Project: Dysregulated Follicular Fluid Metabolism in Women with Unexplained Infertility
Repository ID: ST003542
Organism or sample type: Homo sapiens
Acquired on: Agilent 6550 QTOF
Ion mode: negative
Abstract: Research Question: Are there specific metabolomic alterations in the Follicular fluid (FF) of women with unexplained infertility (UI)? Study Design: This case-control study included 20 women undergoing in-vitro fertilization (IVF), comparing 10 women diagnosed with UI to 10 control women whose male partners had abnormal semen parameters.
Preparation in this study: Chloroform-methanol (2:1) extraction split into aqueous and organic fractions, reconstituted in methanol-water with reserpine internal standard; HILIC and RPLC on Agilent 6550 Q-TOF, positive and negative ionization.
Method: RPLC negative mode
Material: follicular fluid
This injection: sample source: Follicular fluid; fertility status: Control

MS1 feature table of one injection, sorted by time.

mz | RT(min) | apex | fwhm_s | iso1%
230.9518 | 4.20 | 5.5e2 | 12 | -
246.9827 | 4.20 | 5.5e2 | 21 | -
120.9333 | 4.20 | 4.7e2 | 27 | -
281.2432 | 4.20 | 4.3e2 | 32 | -
329.0163 | 4.20 | 4.1e2 | 13 | -
216.9877 | 4.23 | 1.0e3 | 13 | -
308.9913 | 4.23 | 8.1e2 | 30 | -
282.9740 | 4.23 | 7.3e2 | 14 | -
266.7942 | 4.23 | 7.0e2 | 17 | -
326.9858 | 4.23 | 7.0e2 | 10 | -
320.9677 | 4.23 | 6.2e2 | 14 | -
250.9926 | 4.23 | 5.6e2 | 13 | -
312.8795 | 4.23 | 4.5e2 | 16 | -
380.9773 | 4.23 | 4.5e2 | 18 | -
263.1121 | 4.23 | 4.0e2 | 17 | -
267.9899 | 4.23 | 3.6e2 | 11 | -
224.8403 | 4.23 | 3.5e2 | 12 | -
176.8314 | 4.29 | 1.9e3 | 50 | -
374.0814 | 4.29 | 1.3e3 | 28 | -
204.9851 | 4.29 | 1.1e3 | 31 | -
302.9842 | 4.29 | 7.4e2 | 15 | -
306.9877 | 4.29 | 7.1e2 | 25 | -
375.0880 | 4.29 | 5.6e2 | 15 | -
376.0798 | 4.29 | 5.6e2 | 14 | -
111.0048 | 4.29 | 4.6e2 | 15 | -
333.1042 | 4.29 | 4.4e2 | 17 | -
421.0005 | 4.29 | 4.0e2 | 14 | -
208.9995 | 4.29 | 3.9e2 | 35 | -
116.0444 | 4.29 | 3.5e2 | 10 | -
257.9201 | 4.29 | 3.2e2 | 18 | -
172.8360 | 4.33 | 5.2e3 | 77 | -
185.1129 | 4.33 | 5.0e3 | 21 | -
134.8640 | 4.33 | 1.7e3 | 12 | -
242.9798 | 4.33 | 1.5e3 | 16 | -
168.8307 | 4.33 | 1.1e3 | 59 | -
272.9884 | 4.33 | 6.7e2 | 16 | -
162.9957 | 4.33 | 6.6e2 | 101 | -
202.9896 | 4.33 | 6.1e2 | 15 | -
179.0621 | 4.33 | 5.3e2 | 18 | -
210.8962 | 4.33 | 4.2e2 | 7 | -
400.1903 | 4.33 | 4.2e2 | 24 | -
188.9931 | 4.33 | 4.2e2 | 13 | -
183.0970 | 4.33 | 3.3e2 | 15 | -
203.7935 | 4.34 | 1.6e3 | 107 | -
254.9808 | 4.34 | 1.2e3 | 46 | -
180.9828 | 4.34 | 1.2e3 | 118 | -
280.9795 | 4.34 | 1.1e3 | 21 | -
213.1170 | 4.34 | 9.9e2 | 17 | -
298.9857 | 4.34 | 8.7e2 | 15 | -
159.8507 | 4.34 | 7.4e2 | 34 | -
362.9902 | 4.34 | 6.1e2 | 29 | -
126.9990 | 4.34 | 4.9e2 | 41 | -
202.9572 | 4.34 | 4.0e2 | 14 | -
208.8358 | 4.34 | 4.0e2 | 15 | -
304.9827 | 4.36 | 9.4e2 | 18 | -
170.8764 | 4.36 | 6.4e2 | 13 | -
194.9806 | 4.36 | 5.2e2 | 16 | -
167.1016 | 4.36 | 4.7e2 | 13 | -
249.1079 | 4.36 | 4.7e2 | 12 | -
318.0497 | 4.36 | 3.7e2 | 26 | -
215.8640 | 4.36 | 3.6e2 | 14 | -
372.9995 | 4.38 | 9.2e2 | 15 | -
144.0588 | 4.38 | 9.0e2 | 12 | -
284.9903 | 4.38 | 7.7e2 | 9 | -
152.9758 | 4.38 | 7.1e2 | 22 | -
447.9995 | 4.38 | 7.0e2 | 67 | -
166.9903 | 4.38 | 6.9e2 | 15 | -
182.9834 | 4.38 | 6.6e2 | 41 | -
434.9969 | 4.38 | 5.7e2 | 11 | -
173.1142 | 4.38 | 5.1e2 | 14 | -
171.0982 | 4.38 | 4.5e2 | 24 | -
260.8103 | 4.38 | 3.1e2 | 15 | -
188.0507 | 4.38 | 2.9e2 | 17 | -
364.9917 | 4.39 | 7.0e2 | 11 | -
175.8342 | 4.39 | 6.6e2 | 36 | -
160.9128 | 4.39 | 6.4e2 | 21 | -
192.9280 | 4.39 | 6.0e2 | 35 | -
152.9908 | 4.39 | 5.8e2 | 17 | -
210.8377 | 4.39 | 4.8e2 | 67 | -
356.9162 | 4.39 | 3.8e2 | 22 | -
174.9919 | 4.39 | 3.8e2 | 20 | -
254.7643 | 4.39 | 3.4e2 | 17 | -
282.9771 | 4.44 | 7.7e2 | 13 | -
371.0540 | 4.44 | 5.6e2 | 30 | -
380.9842 | 4.44 | 5.3e2 | 20 | -
116.0330 | 4.44 | 3.3e2 | 35 | -
155.8608 | 4.49 | 2.8e3 | 208 | -
340.9888 | 4.49 | 1.1e3 | 28 | -
178.9877 | 4.49 | 8.7e2 | 25 | -
200.1233 | 4.49 | 7.0e2 | 16 | -
448.9962 | 4.49 | 4.7e2 | 8 | -
126.8998 | 4.49 | 4.6e2 | 19 | -
128.8876 | 4.51 | 3.2e3 | 373 | -
163.8364 | 4.51 | 1.5e3 | 290 | -
255.2276 | 4.51 | 9.9e2 | 18 | -
360.9877 | 4.51 | 9.8e2 | 27 | -
246.9907 | 4.51 | 8.5e2 | 20 | -
233.8575 | 4.51 | 5.6e2 | 13 | -
176.9925 | 4.51 | 5.2e2 | 12 | -
321.0133 | 4.51 | 5.0e2 | 17 | -
236.9865 | 4.52 | 9.3e2 | 5 | -
154.9505 | 4.52 | 7.9e2 | 4 | -
253.1390 | 4.52 | 6.8e2 | 15 | -
162.9911 | 4.52 | 6.4e2 | 11 | -
132.9873 | 4.52 | 5.1e2 | 15 | -
198.9934 | 4.52 | 4.7e2 | 6 | -
130.8847 | 4.54 | 3.2e3 | 386 | -
167.0165 | 4.54 | 1.0e3 | 12 | -
220.9818 | 4.54 | 9.5e2 | 19 | -
390.9888 | 4.54 | 8.9e2 | 38 | -
252.9883 | 4.54 | 8.6e2 | 39 | -
308.9873 | 4.54 | 8.4e2 | 35 | -
418.9893 | 4.54 | 7.2e2 | 12 | -
315.0011 | 4.54 | 6.5e2 | 11 | -
258.9737 | 4.54 | 5.9e2 | 14 | -
186.9945 | 4.54 | 5.5e2 | 25 | -
343.2051 | 4.54 | 5.4e2 | 34 | -
430.9902 | 4.54 | 5.2e2 | 11 | -
164.9797 | 4.54 | 4.9e2 | 11 | -
331.1694 | 4.54 | 4.6e2 | 19 | -
271.8238 | 4.54 | 3.9e2 | 10 | -
203.8306 | 4.54 | 3.8e2 | 15 | -
166.8290 | 4.56 | 2.1e3 | 378 | -
195.0966 | 4.56 | 1.0e3 | 41 | -
296.9924 | 4.56 | 9.8e2 | 28 | -
278.9811 | 4.56 | 9.2e2 | 32 | -
314.8755 | 4.56 | 7.3e2 | 42 | -
319.0287 | 4.56 | 6.8e2 | 19 | -
183.1338 | 4.56 | 6.6e2 | 45 | -
132.9171 | 4.56 | 6.6e2 | 118 | -
227.1235 | 4.56 | 6.5e2 | 37 | -
388.9999 | 4.56 | 6.2e2 | 15 | -
270.9040 | 4.56 | 5.0e2 | 18 | -
229.1382 | 4.56 | 4.4e2 | 14 | -
353.1616 | 4.56 | 3.8e2 | 9 | -
406.8968 | 4.56 | 3.7e2 | 16 | -
271.0149 | 4.56 | 3.6e2 | 7 | -
116.9242 | 4.57 | 5.1e3 | 414 | -
242.9800 | 4.57 | 1.7e3 | 37 | -
306.9911 | 4.57 | 1.1e3 | 30 | -
318.9901 | 4.57 | 1.1e3 | 9 | -
168.8297 | 4.57 | 9.6e2 | 42 | -
360.9944 | 4.57 | 8.6e2 | 9 | -
296.9875 | 4.57 | 8.4e2 | 19 | -
174.9173 | 4.57 | 8.0e2 | 20 | -
342.9902 | 4.57 | 7.1e2 | 29 | -
194.9011 | 4.57 | 7.0e2 | 65 | -
232.9187 | 4.57 | 5.5e2 | 22 | -
210.8951 | 4.57 | 4.6e2 | 16 | -
129.8877 | 4.57 | 3.9e2 | 33 | -
159.8558 | 4.61 | 1.2e3 | 14 | -
312.9136 | 4.61 | 1.2e3 | 46 | -
251.0869 | 4.61 | 1.0e3 | 42 | -
191.1021 | 4.61 | 9.9e2 | 34 | -
256.9802 | 4.61 | 9.2e2 | 15 | -
344.9846 | 4.61 | 7.8e2 | 17 | -
207.0971 | 4.61 | 7.5e2 | 53 | -
203.0772 | 4.61 | 6.8e2 | 37 | -
400.9948 | 4.61 | 5.7e2 | 21 | -
399.1695 | 4.61 | 5.1e2 | 15 | -
281.2431 | 4.61 | 3.2e2 | 14 | -
397.1686 | 4.65 | 1.2e3 | 12 | -
246.0896 | 4.65 | 1.2e3 | 44 | -
390.9936 | 4.65 | 1.1e3 | 22 | -
282.9728 | 4.65 | 1.1e3 | 9 | -
338.9904 | 4.65 | 9.1e2 | 9 | -
405.0021 | 4.65 | 8.7e2 | 20 | -
314.9798 | 4.65 | 7.6e2 | 9 | -
380.9926 | 4.65 | 6.9e2 | 9 | -
258.9880 | 4.65 | 6.4e2 | 14 | -
426.9748 | 4.65 | 6.3e2 | 12 | -
228.1532 | 4.65 | 5.4e2 | 19 | -
246.9203 | 4.65 | 4.4e2 | 43 | -
385.1591 | 4.67 | 4.6e3 | 110 | -
303.9429 | 4.67 | 1.6e3 | 10 | -
410.9933 | 4.67 | 1.5e3 | 21 | -
300.9874 | 4.67 | 1.2e3 | 25 | -
368.9875 | 4.67 | 8.3e2 | 12 | -
307.9365 | 4.67 | 5.7e2 | 15 | -
121.0257 | 4.67 | 5.2e2 | 54 | -
145.0583 | 4.67 | 4.8e2 | 25 | -
460.9929 | 4.67 | 4.3e2 | 29 | -
305.9394 | 4.69 | 1.9e3 | 21 | -
354.9996 | 4.69 | 1.2e3 | 9 | -
228.9827 | 4.69 | 9.9e2 | 16 | -
214.9960 | 4.69 | 7.4e2 | 20 | -
182.9504 | 4.69 | 6.4e2 | 43 | -
271.1511 | 4.69 | 6.2e2 | 14 | -
387.1639 | 4.69 | 5.7e2 | 6 | -
114.9298 | 4.69 | 5.7e2 | 32 | -
278.9342 | 4.69 | 5.6e2 | 16 | -
406.9932 | 4.69 | 5.4e2 | 11 | -
208.8991 | 4.69 | 5.2e2 | 19 | -
112.9018 | 4.69 | 4.5e2 | 51 | -
423.0548 | 4.69 | 4.3e2 | 15 | -
193.0817 | 4.70 | 1.1e3 | 81 | -
186.9882 | 4.70 | 6.6e2 | 14 | -
238.9887 | 4.70 | 6.4e2 | 39 | -
213.0152 | 4.70 | 6.1e2 | 21 | -
206.9856 | 4.70 | 5.7e2 | 16 | -
224.8430 | 4.70 | 5.5e2 | 21 | -
202.7983 | 4.70 | 5.4e2 | 24 | -
132.8820 | 4.72 | 1.9e3 | 172 | -
248.9888 | 4.72 | 1.2e3 | 49 | -
386.1630 | 4.72 | 1.1e3 | 85 | -
336.9816 | 4.72 | 1.0e3 | 19 | -
244.9810 | 4.72 | 8.6e2 | 17 | -
166.9883 | 4.72 | 8.1e2 | 16 | -
348.9834 | 4.72 | 7.4e2 | 25 | -
143.1038 | 4.72 | 6.8e2 | 23 | -
220.1414 | 4.72 | 6.6e2 | 9 | -
428.9876 | 4.72 | 6.0e2 | 9 | -
414.9944 | 4.72 | 5.8e2 | 9 | -
371.0529 | 4.72 | 5.7e2 | 16 | -
152.9931 | 4.72 | 5.5e2 | 7 | -
215.0264 | 4.72 | 5.3e2 | 19 | -
303.9415 | 4.74 | 1.6e3 | 30 | -
260.9894 | 4.74 | 9.7e2 | 12 | -
322.9844 | 4.74 | 8.6e2 | 12 | -
142.9895 | 4.74 | 7.2e2 | 20 | -
437.0025 | 4.74 | 6.7e2 | 22 | -
198.9964 | 4.74 | 6.6e2 | 22 | -
171.0140 | 4.74 | 5.7e2 | 12 | -
260.8116 | 4.74 | 3.9e2 | 8 | -
314.9837 | 4.75 | 1.3e3 | 32 | -
334.9899 | 4.75 | 9.7e2 | 42 | -
150.8567 | 4.75 | 8.8e2 | 58 | -
202.9891 | 4.75 | 7.0e2 | 29 | -
249.1081 | 4.75 | 6.8e2 | 15 | -
269.1333 | 4.75 | 6.6e2 | 36 | -
384.1501 | 4.75 | 6.2e2 | 8 | -
307.9394 | 4.75 | 5.8e2 | 11 | -
443.1197 | 4.75 | 5.4e2 | 35 | -
208.9809 | 4.75 | 5.4e2 | 39 | -
427.0326 | 4.75 | 3.4e2 | 10 | -
241.0822 | 4.75 | 3.1e2 | 13 | -
141.8647 | 4.77 | 1.5e3 | 75 | -
340.9902 | 4.77 | 1.1e3 | 17 | -
131.8853 | 4.77 | 7.0e2 | 115 | -
172.9247 | 4.77 | 6.5e2 | 9 | -
398.9897 | 4.77 | 6.2e2 | 13 | -
266.8444 | 4.77 | 4.2e2 | 8 | -
144.0624 | 4.80 | 1.1e3 | 100 | -
221.1102 | 4.80 | 7.7e2 | 22 | -
328.9882 | 4.80 | 7.6e2 | 16 | -
232.9769 | 4.80 | 7.0e2 | 11 | -
269.8327 | 4.80 | 6.6e2 | 34 | -
258.9138 | 4.80 | 6.0e2 | 12 | -
160.9300 | 4.80 | 5.9e2 | 13 | -
218.9265 | 4.80 | 5.6e2 | 28 | -
520.0964 | 4.80 | 3.8e2 | 9 | -
180.9803 | 4.85 | 1.2e3 | 24 | -
224.9902 | 4.85 | 8.4e2 | 77 | -
386.9886 | 4.85 | 8.0e2 | 18 | -
190.9894 | 4.85 | 6.3e2 | 53 | -
430.9886 | 4.85 | 6.1e2 | 14 | -
446.9779 | 4.85 | 6.0e2 | 22 | -
424.9887 | 4.85 | 5.2e2 | 27 | -
434.0001 | 4.85 | 4.5e2 | 12 | -
187.1284 | 4.89 | 3.5e3 | 31 | 15
412.9914 | 4.89 | 1.2e3 | 44 | -
358.9880 | 4.89 | 1.1e3 | 29 | -
154.9239 | 4.89 | 9.0e2 | 24 | -
342.9903 | 4.89 | 8.8e2 | 10 | -
366.9912 | 4.89 | 8.6e2 | 41 | -
326.9876 | 4.89 | 8.4e2 | 23 | -
408.9840 | 4.89 | 8.4e2 | 39 | -
290.9906 | 4.89 | 8.3e2 | 16 | -
267.8405 | 4.89 | 7.0e2 | 34 | -
252.9365 | 4.89 | 5.0e2 | 15 | -
425.1753 | 4.89 | 4.7e2 | 15 | -
375.0182 | 4.90 | 2.0e3 | 10 | -
230.9810 | 4.90 | 1.3e3 | 26 | -
346.1697 | 4.90 | 7.0e2 | 25 | -
232.9981 | 4.90 | 6.2e2 | 19 | -
406.9881 | 4.90 | 5.8e2 | 11 | -
195.1335 | 4.90 | 4.4e2 | 6 | -
153.8637 | 4.92 | 4.4e3 | 192 | -
134.8623 | 4.92 | 1.6e3 | 11 | -
225.8391 | 4.92 | 1.2e3 | 62 | -
332.9903 | 4.92 | 8.7e2 | 8 | -
364.9991 | 4.92 | 8.1e2 | 8 | -
392.9908 | 4.92 | 7.4e2 | 45 | -
250.9891 | 4.92 | 6.7e2 | 31 | -
229.1394 | 4.92 | 5.9e2 | 29 | -
322.0987 | 4.92 | 5.8e2 | 12 | -
249.1045 | 4.92 | 4.8e2 | 5 | -
320.0792 | 4.94 | 1.2e3 | 12 | -
340.9870 | 4.94 | 1.1e3 | 16 | -
128.9927 | 4.94 | 7.3e2 | 34 | -
203.8278 | 4.94 | 3.7e2 | 23 | -
355.0412 | 4.95 | 1.3e3 | 39 | -
251.0880 | 4.95 | 8.7e2 | 28 | -
235.8535 | 4.95 | 7.8e2 | 15 | -
434.9921 | 4.95 | 7.0e2 | 7 | -
132.9875 | 4.95 | 6.5e2 | 20 | -
271.0135 | 4.95 | 4.3e2 | 5 | -
488.9888 | 4.95 | 4.2e2 | 16 | -
262.9913 | 4.97 | 1.0e3 | 19 | -
382.9899 | 4.97 | 1.0e3 | 12 | -
282.9840 | 4.97 | 9.8e2 | 26 | -
485.0674 | 4.97 | 8.4e2 | 20 | -
249.1081 | 4.97 | 7.5e2 | 19 | -
250.9923 | 4.97 | 7.2e2 | 24 | -
334.0036 | 4.97 | 6.7e2 | 20 | -
260.7772 | 4.97 | 5.2e2 | 14 | -
271.1494 | 4.97 | 4.5e2 | 6 | -
286.1568 | 4.97 | 3.9e2 | 8 | -
302.9833 | 5.01 | 1.2e3 | 40 | -
246.9935 | 5.01 | 1.1e3 | 15 | -
215.0052 | 5.01 | 6.4e2 | 12 | -
454.9999 | 5.01 | 6.2e2 | 24 | -
212.9919 | 5.01 | 6.2e2 | 15 | -
471.0510 | 5.01 | 6.0e2 | 15 | -
142.9455 | 5.01 | 4.5e2 | 20 | -
403.1450 | 5.05 | 1.1e3 | 37 | -
282.9747 | 5.05 | 1.0e3 | 25 | -
244.9780 | 5.05 | 1.0e3 | 31 | -
303.0447 | 5.05 | 9.5e2 | 106 | -
186.9950 | 5.05 | 9.4e2 | 25 | -
330.9801 | 5.05 | 9.2e2 | 14 | -
217.8424 | 5.05 | 8.8e2 | 13 | -
146.9816 | 5.05 | 8.2e2 | 15 | -
413.1803 | 5.05 | 8.2e2 | 23 | -
135.8906 | 5.05 | 7.1e2 | 134 | -
406.9949 | 5.05 | 7.0e2 | 12 | -
190.9867 | 5.05 | 5.9e2 | 16 | -
215.0253 | 5.05 | 4.4e2 | 15 | -
236.0981 | 5.09 | 1.2e3 | 27 | -
362.9889 | 5.09 | 1.1e3 | 18 | -
260.9905 | 5.09 | 9.3e2 | 16 | -
364.9897 | 5.09 | 9.1e2 | 12 | -
380.9868 | 5.09 | 7.5e2 | 14 | -
426.9907 | 5.09 | 6.7e2 | 23 | -
309.1650 | 5.09 | 6.5e2 | 22 | -
152.9916 | 5.09 | 6.2e2 | 27 | -
311.0967 | 5.09 | 5.9e2 | 22 | -
152.9733 | 5.09 | 4.5e2 | 17 | -
325.1586 | 5.09 | 4.5e2 | 13 | -
129.8892 | 5.09 | 4.0e2 | 13 | -
255.0726 | 5.09 | 3.8e2 | 19 | -
295.0427 | 5.13 | 1.6e3 | 188 | -
394.9960 | 5.13 | 9.2e2 | 5 | -
306.9841 | 5.13 | 9.1e2 | 18 | -
238.0879 | 5.13 | 8.2e2 | 13 | -
349.0245 | 5.13 | 6.4e2 | 21 | -
200.9180 | 5.13 | 6.1e2 | 28 | -
137.0210 | 5.13 | 4.7e2 | 35 | -
298.9865 | 5.15 | 1.6e3 | 27 | -
457.0086 | 5.15 | 1.5e3 | 13 | -
272.9894 | 5.15 | 1.2e3 | 35 | -
261.8084 | 5.15 | 7.6e2 | 70 | -
513.9690 | 5.15 | 7.4e2 | 15 | -
124.8871 | 5.15 | 7.0e2 | 90 | -
527.9212 | 5.15 | 6.6e2 | 11 | -
239.1236 | 5.15 | 6.3e2 | 26 | -
267.8388 | 5.15 | 6.0e2 | 13 | -
525.9262 | 5.15 | 5.7e2 | 17 | -
169.0055 | 5.15 | 4.6e2 | 18 | -
339.1723 | 5.15 | 4.5e2 | 24 | -
417.1849 | 5.15 | 4.3e2 | 10 | -
304.9791 | 5.17 | 1.5e3 | 45 | -
316.9857 | 5.17 | 1.3e3 | 11 | -
390.9873 | 5.17 | 1.1e3 | 23 | -
161.9866 | 5.17 | 1.1e3 | 12 | -
432.9929 | 5.17 | 9.4e2 | 31 | -
253.8205 | 5.17 | 9.4e2 | 113 | -
174.9192 | 5.17 | 8.1e2 | 30 | -
452.9944 | 5.17 | 7.8e2 | 9 | -
209.8281 | 5.17 | 6.8e2 | 115 | -
196.9996 | 5.17 | 6.2e2 | 15 | -
132.9175 | 5.17 | 5.4e2 | 62 | -
456.0109 | 5.18 | 5.2e3 | 16 | -
458.0088 | 5.18 | 2.1e3 | 17 | -
328.9937 | 5.18 | 1.1e3 | 24 | -
248.9837 | 5.18 | 1.0e3 | 22 | -
284.9911 | 5.18 | 9.7e2 | 38 | -
198.9964 | 5.18 | 8.6e2 | 39 | -
196.9809 | 5.18 | 8.6e2 | 41 | -
473.9585 | 5.18 | 5.6e2 | 13 | -
803.1034 | 5.18 | 3.7e2 | 8 | -
253.1375 | 5.23 | 4.0e3 | 20 | -
161.0104 | 5.23 | 2.9e3 | 22 | -
372.9929 | 5.23 | 1.3e3 | 47 | -
159.8528 | 5.23 | 1.0e3 | 53 | -
276.9829 | 5.23 | 9.1e2 | 15 | -
208.9811 | 5.23 | 7.8e2 | 22 | -
289.1135 | 5.23 | 7.6e2 | 10 | -
195.1342 | 5.23 | 6.8e2 | 10 | -
515.9661 | 5.23 | 6.5e2 | 14 | -
511.9329 | 5.23 | 6.2e2 | 11 | -
559.9457 | 5.23 | 5.7e2 | 13 | -
160.9107 | 5.23 | 5.5e2 | 11 | -
183.0020 | 5.23 | 4.7e2 | 17 | -
191.0145 | 5.23 | 4.0e2 | 13 | -
442.0136 | 5.27 | 4.2e3 | 18 | -
441.0143 | 5.27 | 2.7e3 | 15 | -
411.1747 | 5.27 | 2.6e3 | 33 | -
497.9750 | 5.27 | 2.3e3 | 18 | -
491.9577 | 5.27 | 1.9e3 | 17 | -
